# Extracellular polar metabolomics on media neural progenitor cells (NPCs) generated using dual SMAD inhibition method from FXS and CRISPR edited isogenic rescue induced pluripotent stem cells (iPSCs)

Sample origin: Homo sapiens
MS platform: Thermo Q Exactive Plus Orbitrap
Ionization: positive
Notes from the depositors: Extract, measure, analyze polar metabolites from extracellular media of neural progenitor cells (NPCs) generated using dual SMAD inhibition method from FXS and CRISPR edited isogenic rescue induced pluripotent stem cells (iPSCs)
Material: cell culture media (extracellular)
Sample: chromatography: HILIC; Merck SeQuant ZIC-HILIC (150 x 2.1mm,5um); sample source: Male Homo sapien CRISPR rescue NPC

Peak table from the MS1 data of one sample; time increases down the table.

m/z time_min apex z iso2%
512.985 2.21 1.1e5 3 -
784.489 2.21 9.5e4 - -
775.415 2.21 8.8e4 - -
335.130 2.21 5.9e4 - -
542.336 2.24 2.3e5 3 -
557.012 2.24 1.9e5 3 -
804.486 2.24 1.7e5 2 -
601.037 2.24 1.2e5 - -
360.201 2.24 9.8e4 - -
271.178 2.24 9.7e4 - -
562.343 2.26 4.2e5 2 -
540.330 2.26 2.9e5 2 -
527.661 2.26 2.0e5 3 -
782.975 2.26 1.9e5 2 -
496.303 2.26 1.0e5 - -
516.301 2.29 4.1e5 1 -
244.191 2.29 3.8e5 - -
472.275 2.29 2.8e5 1 -
518.317 2.29 2.8e5 2 -
304.248 2.29 2.4e5 - -
301.285 2.29 8.7e4 - -
240.232 2.31 1.9e5 - -
224.074 2.31 1.5e5 - -
190.090 2.31 1.1e5 - -
156.138 2.31 1.0e5 - -
462.212 2.31 9.3e4 - -
183.102 2.31 5.8e4 - -
165.031 2.33 2.2e5 - -
197.165 2.33 1.5e5 - -
417.154 2.33 1.1e5 - -
371.227 2.33 1.1e5 - -
265.111 2.33 1.1e5 - -
428.249 2.36 1.4e5 - -
142.086 2.36 1.4e5 - -
120.081 2.36 7.5e4 - -
220.133 2.36 6.3e4 - -
327.201 2.38 3.3e5 - -
212.164 2.38 1.0e5 - -
111.044 2.38 7.0e4 - -
116.071 2.41 3.4e5 - -
221.170 2.41 3.1e5 - -
306.264 2.41 2.6e5 - -
256.175 2.43 2.1e5 - -
192.159 2.43 1.6e5 - -
231.170 2.43 1.5e5 - -
458.259 2.43 1.5e5 - -
186.112 2.43 1.1e5 - -
140.107 2.43 7.6e4 - -
118.091 2.43 5.1e4 - -
282.114 2.45 1.2e5 - -
261.121 2.45 9.4e4 - -
167.101 2.45 7.5e4 - -
189.113 2.45 7.3e4 - -
122.086 2.45 6.9e4 - -
282.154 2.48 1.3e5 - -
577.366 2.48 1.2e5 - -
489.314 2.48 1.1e5 - -
488.306 2.48 9.3e4 - -
174.112 2.48 9.1e4 - -
143.040 2.48 8.8e4 - -
547.337 2.48 8.1e4 - -
278.248 2.48 6.7e4 - -
115.050 2.48 6.0e4 - -
284.170 2.50 3.9e5 - -
386.238 2.50 3.7e5 - -
592.353 2.50 2.1e5 1 -
400.217 2.50 1.7e5 - -
636.379 2.50 1.6e5 - -
311.169 2.50 1.4e5 - -
177.112 2.50 1.1e5 - -
555.353 2.50 1.1e5 - -
576.322 2.50 9.2e4 - -
400.254 2.50 7.6e4 - -
562.307 2.50 6.8e4 - -
621.392 2.50 6.4e4 - -
368.425 2.50 5.6e4 - -
192.138 2.53 3.2e5 - -
212.118 2.53 3.1e5 - -
217.999 2.53 2.4e5 - -
414.233 2.53 2.0e5 - -
525.230 2.53 1.9e5 - -
444.243 2.53 1.5e5 - -
386.201 2.53 1.5e5 - -
461.278 2.53 1.3e5 - -
498.363 2.53 1.3e5 - -
219.996 2.53 1.2e5 - -
556.405 2.53 1.2e5 - -
761.392 2.53 1.2e5 - -
502.285 2.53 1.1e5 - -
312.201 2.53 1.1e5 - -
149.128 2.53 9.9e4 - -
126.091 2.53 9.6e4 - -
546.312 2.53 8.7e4 - -
768.458 2.53 7.7e4 - -
500.379 2.53 7.6e4 - -
828.515 2.53 7.6e4 - -
583.272 2.53 6.2e4 - -
227.175 2.55 2.9e5 - -
96.081 2.55 2.8e5 - -
204.138 2.55 1.8e5 - -
